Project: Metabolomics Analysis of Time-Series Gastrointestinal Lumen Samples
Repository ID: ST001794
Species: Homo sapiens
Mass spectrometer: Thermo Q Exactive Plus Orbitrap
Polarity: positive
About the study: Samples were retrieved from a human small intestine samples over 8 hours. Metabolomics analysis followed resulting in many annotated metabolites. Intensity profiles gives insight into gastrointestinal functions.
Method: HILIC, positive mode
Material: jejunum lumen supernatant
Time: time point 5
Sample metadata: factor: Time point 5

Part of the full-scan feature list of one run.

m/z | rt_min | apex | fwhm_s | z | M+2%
202.0692 | 7.98 | 4.7e5 | 5 | - | -
242.1029 | 7.98 | 2.3e5 | 2 | - | -
182.1657 | 7.99 | 2.2e6 | 16 | - | -
184.1814 | 7.99 | 1.8e6 | 33 | - | -
114.0917 | 7.99 | 1.4e6 | 12 | - | -
96.0810 | 7.99 | 5.7e5 | 48 | - | -
217.0687 | 7.99 | 5.1e5 | 3 | - | -
156.1500 | 7.99 | 4.1e5 | 27 | 1 | -
263.0747 | 7.99 | 2.7e5 | 2 | - | -
437.1275 | 7.99 | 1.9e5 | 2 | - | -
102.1280 | 8.00 | 1.9e6 | 15 | 1 | -
141.1390 | 8.00 | 1.8e6 | 33 | - | -
145.1703 | 8.00 | 1.4e6 | 18 | - | -
117.1389 | 8.00 | 1.1e6 | 10 | - | -
134.1179 | 8.00 | 9.5e5 | 47 | - | -
307.1007 | 8.00 | 6.2e5 | 3 | - | -
143.1547 | 8.00 | 5.9e5 | 33 | - | -
98.0967 | 8.00 | 5.5e5 | 28 | - | -
214.0745 | 8.00 | 3.7e5 | 11 | - | -
383.1171 | 8.00 | 3.5e5 | 2 | - | -
117.1106 | 8.00 | 2.4e5 | 17 | - | -
100.1123 | 8.00 | 9.5e5 | 27 | - | -
520.2692 | 8.00 | 2.2e5 | 2 | 2 | -
233.0638 | 8.01 | 8.6e5 | 4 | 1 | -
305.0852 | 8.01 | 4.9e5 | 6 | 1 | -
487.2961 | 8.01 | 4.4e5 | 3 | 2 | -
185.1847 | 8.01 | 2.5e5 | 20 | - | -
167.1548 | 8.02 | 1.0e6 | 82 | - | -
219.1345 | 8.02 | 8.7e5 | 3 | 1 | -
333.0802 | 8.02 | 5.3e5 | 3 | - | -
183.1690 | 8.02 | 2.3e5 | 15 | - | -
277.1015 | 8.03 | 1.1e6 | 3 | 1 | -
122.0814 | 8.03 | 3.6e5 | 3 | - | -
213.1243 | 8.03 | 3.1e5 | 8 | - | -
97.0763 | 8.03 | 2.3e5 | 19 | - | -
320.1825 | 8.03 | 1.8e5 | 3 | - | -
72.0810 | 8.04 | 1.9e6 | 5 | - | -
187.1082 | 8.04 | 1.3e6 | 2 | 1 | -
214.1023 | 8.04 | 9.5e5 | 75 | - | -
214.0321 | 8.04 | 5.6e5 | 10 | - | -
140.1267 | 8.04 | 5.2e5 | 23 | - | -
261.1452 | 8.04 | 5.0e5 | 3 | - | -
185.1654 | 8.04 | 3.9e5 | 27 | - | -
407.2663 | 8.04 | 3.7e5 | 3 | - | -
117.1389 | 8.05 | 1.0e6 | 4 | - | -
157.1340 | 8.05 | 3.3e5 | 20 | - | -
211.2004 | 8.05 | 2.4e5 | 12 | - | -
118.0654 | 8.06 | 2.4e6 | 8 | - | -
212.2127 | 8.06 | 2.6e5 | 18 | - | -
198.1774 | 8.06 | 1.9e5 | 6 | - | -
83.0606 | 8.07 | 7.7e5 | 10 | - | -
210.1972 | 8.08 | 1.7e6 | 19 | - | -
316.1012 | 8.08 | 2.7e5 | 3 | - | -
260.1520 | 8.08 | 2.3e5 | 37 | - | -
430.3036 | 8.08 | 2.0e5 | 3 | - | -
77.0388 | 8.08 | 1.6e6 | 22 | - | -
256.0823 | 8.08 | 1.0e6 | 2 | 1 | -
218.9881 | 8.08 | 5.2e5 | 2 | - | -
146.0816 | 8.08 | 4.5e5 | 2 | - | -
175.1082 | 8.08 | 3.4e5 | 3 | - | -
294.1193 | 8.08 | 3.3e5 | 2 | - | -
124.0397 | 8.08 | 2.3e5 | 2 | - | -
358.1717 | 8.08 | 2.3e5 | 6 | - | -
310.1406 | 8.09 | 2.8e5 | 2 | - | -
245.0753 | 8.09 | 2.0e5 | 3 | - | -
305.1101 | 8.10 | 8.8e5 | 3 | - | -
260.1613 | 8.11 | 5.8e5 | 3 | - | -
74.1079 | 8.11 | 4.3e5 | 4 | - | -
388.1825 | 8.11 | 4.1e5 | 3 | - | -
276.1564 | 8.11 | 3.0e5 | 3 | - | -
479.2151 | 8.11 | 2.2e5 | 3 | - | -
381.0805 | 8.11 | 2.0e5 | 5 | - | -
360.1510 | 8.12 | 2.7e5 | 4 | - | -
282.1433 | 8.12 | 2.4e5 | 2 | - | -
336.0990 | 8.12 | 2.4e5 | 7 | - | -
318.1670 | 8.12 | 1.9e5 | 4 | - | -
74.0944 | 8.13 | 4.0e5 | 10 | - | -
74.0855 | 8.13 | 3.4e5 | 7 | - | -
387.2726 | 8.14 | 8.4e5 | 3 | 1 | -
214.0357 | 8.14 | 3.9e5 | 4 | - | -
70.0654 | 8.15 | 1.2e6 | 2 | - | -
146.0816 | 8.15 | 1.1e6 | 3 | - | -
219.1345 | 8.15 | 3.1e5 | 5 | - | -
290.1720 | 8.15 | 2.2e5 | 2 | - | -
279.1384 | 8.15 | 2.0e5 | 3 | - | -
320.1827 | 8.15 | 2.0e5 | 3 | - | -
74.1083 | 8.16 | 4.1e5 | 12 | - | -
249.1454 | 8.16 | 2.0e5 | 2 | - | -
83.0606 | 8.16 | 7.2e5 | 8 | - | -
159.1497 | 8.16 | 1.9e5 | 29 | - | -
70.0654 | 8.17 | 1.1e6 | 17 | - | -
214.0312 | 8.17 | 5.5e5 | 7 | - | -
74.0846 | 8.17 | 3.7e5 | 2 | - | -
74.1076 | 8.17 | 2.6e5 | 3 | - | -
270.1818 | 8.18 | 4.8e5 | 3 | 1 | -
317.1830 | 8.18 | 3.0e5 | 2 | - | -
483.2574 | 8.18 | 2.3e5 | 6 | - | -
154.0591 | 8.19 | 2.1e6 | 2 | 1 | -
244.1413 | 8.19 | 2.0e6 | 3 | 1 | 26
247.1298 | 8.19 | 4.2e5 | 3 | - | -
214.0711 | 8.19 | 2.7e5 | 5 | - | -
378.2299 | 8.19 | 2.6e5 | 2 | - | -
375.2109 | 8.19 | 2.1e5 | 2 | - | -
179.0599 | 8.19 | 1.9e5 | 2 | - | -
157.0780 | 8.20 | 2.5e6 | 3 | 1 | -
269.1848 | 8.20 | 1.9e6 | 2 | - | -
263.1472 | 8.20 | 1.2e6 | 2 | 1 | -
139.0673 | 8.20 | 9.0e5 | 3 | - | -
136.0486 | 8.20 | 8.0e5 | 3 | - | -
122.0967 | 8.20 | 7.6e5 | 28 | - | -
288.1479 | 8.20 | 3.4e5 | 2 | - | -
173.0520 | 8.20 | 2.1e5 | 2 | - | -
291.1670 | 8.20 | 2.0e5 | 2 | - | -
466.1657 | 8.20 | 1.9e5 | 3 | - | -
469.1844 | 8.20 | 1.8e5 | 3 | - | -
90.0552 | 8.20 | 2.3e6 | 2 | - | -
133.0805 | 8.20 | 1.9e6 | 3 | - | -
136.0931 | 8.20 | 6.7e5 | 3 | - | -
133.0742 | 8.20 | 5.2e5 | 2 | - | -
401.2881 | 8.20 | 4.4e5 | 5 | - | -
499.1952 | 8.20 | 2.3e5 | 3 | - | -
134.0898 | 8.20 | 2.1e5 | 3 | - | -
268.1276 | 8.21 | 4.0e5 | 3 | - | -
217.1300 | 8.21 | 3.4e5 | 3 | - | -
137.0380 | 8.21 | 3.3e5 | 5 | - | -
303.1461 | 8.21 | 2.7e5 | 6 | - | -
496.1763 | 8.21 | 2.3e5 | 3 | - | -
198.1774 | 8.21 | 1.9e5 | 5 | - | -
205.1188 | 8.22 | 7.3e5 | 2 | - | -
227.1010 | 8.22 | 6.7e5 | 2 | - | -
203.0531 | 8.22 | 5.5e5 | 3 | - | -
323.0957 | 8.22 | 4.5e5 | 3 | - | -
138.0443 | 8.22 | 3.8e5 | 6 | - | -
333.1165 | 8.22 | 2.6e5 | 2 | - | -
260.1614 | 8.22 | 2.5e5 | 3 | - | -
282.1434 | 8.22 | 2.0e5 | 2 | - | -
342.1573 | 8.22 | 2.0e5 | 3 | - | -
555.3635 | 8.22 | 1.8e5 | 2 | - | -
115.1233 | 8.23 | 1.5e6 | 4 | - | -
293.0852 | 8.23 | 7.6e5 | 3 | - | -
245.0751 | 8.23 | 6.7e5 | 2 | - | -
419.1172 | 8.23 | 4.9e5 | 4 | - | -
339.1649 | 8.23 | 4.7e5 | 2 | - | -
305.0852 | 8.23 | 4.6e5 | 4 | - | -
319.0646 | 8.23 | 4.4e5 | 4 | - | -
247.0934 | 8.23 | 3.7e5 | 3 | - | -
381.0805 | 8.23 | 3.0e5 | 3 | - | -
359.2662 | 8.23 | 2.3e5 | 1 | - | -
367.1110 | 8.23 | 2.0e5 | 2 | - | -
75.1000 | 8.23 | 2.2e6 | 21 | - | -
134.0815 | 8.23 | 2.1e6 | 3 | - | -
254.1119 | 8.24 | 1.2e6 | 3 | 1 | -
232.1300 | 8.24 | 8.5e5 | 3 | 1 | -
442.2852 | 8.24 | 5.9e5 | 3 | 2 | -
266.1607 | 8.25 | 5.8e5 | 3 | - | -
176.0922 | 8.25 | 2.3e5 | 3 | - | -
531.2790 | 8.25 | 2.0e5 | 3 | - | -
72.0810 | 8.26 | 1.5e6 | 8 | - | -
553.2609 | 8.26 | 2.8e5 | 3 | - | -
449.1275 | 8.26 | 2.1e5 | 13 | - | -
479.1381 | 8.26 | 1.8e5 | 2 | - | -
269.1617 | 8.27 | 1.6e6 | 4 | 1 | -
321.0801 | 8.27 | 1.9e6 | 2 | 1 | -
247.1298 | 8.27 | 4.6e5 | 3 | - | -
316.1249 | 8.27 | 4.5e5 | 2 | - | -
344.1561 | 8.27 | 3.6e5 | 2 | - | -
281.0877 | 8.27 | 3.3e5 | 3 | - | -
343.0621 | 8.27 | 2.4e5 | 2 | - | -
373.2819 | 8.27 | 2.2e5 | 3 | - | -
307.1008 | 8.28 | 6.8e5 | 4 | - | -
214.1471 | 8.28 | 6.2e5 | 13 | 1 | -
161.0925 | 8.28 | 4.6e5 | 3 | - | -
214.0357 | 8.28 | 4.3e5 | 5 | - | -
150.0765 | 8.28 | 3.4e5 | 5 | - | -
375.1886 | 8.28 | 2.5e5 | 3 | - | -
401.2882 | 8.29 | 3.8e5 | 4 | - | -
244.0935 | 8.29 | 2.2e5 | 2 | - | -
183.0746 | 8.29 | 1.9e5 | 3 | - | -
359.2662 | 8.30 | 4.8e5 | 3 | 1 | -
333.1778 | 8.30 | 3.3e5 | 3 | - | -
571.3102 | 8.30 | 2.3e5 | 3 | - | -
115.1233 | 8.31 | 1.3e6 | 4 | - | -
214.0303 | 8.31 | 5.0e5 | 4 | - | -
102.1280 | 8.31 | 1.6e6 | 8 | - | -
60.0447 | 8.31 | 5.0e5 | 26 | - | -
129.1026 | 8.32 | 2.5e5 | 7 | - | -
118.0654 | 8.33 | 2.4e6 | 9 | - | -
118.0617 | 8.34 | 5.9e5 | 3 | - | -
276.1565 | 8.34 | 2.4e5 | 3 | - | -
330.1404 | 8.34 | 2.3e5 | 7 | - | -
456.3193 | 8.35 | 1.1e6 | 5 | 1 | -
478.3014 | 8.35 | 2.2e5 | 4 | 1 | -
72.0810 | 8.35 | 1.4e6 | 3 | - | -
83.0606 | 8.35 | 9.7e5 | 4 | - | -
162.0765 | 8.35 | 9.7e5 | 11 | - | -
246.1457 | 8.35 | 3.9e5 | 3 | - | -
358.1717 | 8.35 | 2.5e5 | 12 | - | -
217.1189 | 8.36 | 2.4e6 | 3 | 1 | -
116.1073 | 8.36 | 1.5e6 | 4 | - | -
432.2464 | 8.36 | 2.8e5 | 2 | - | -
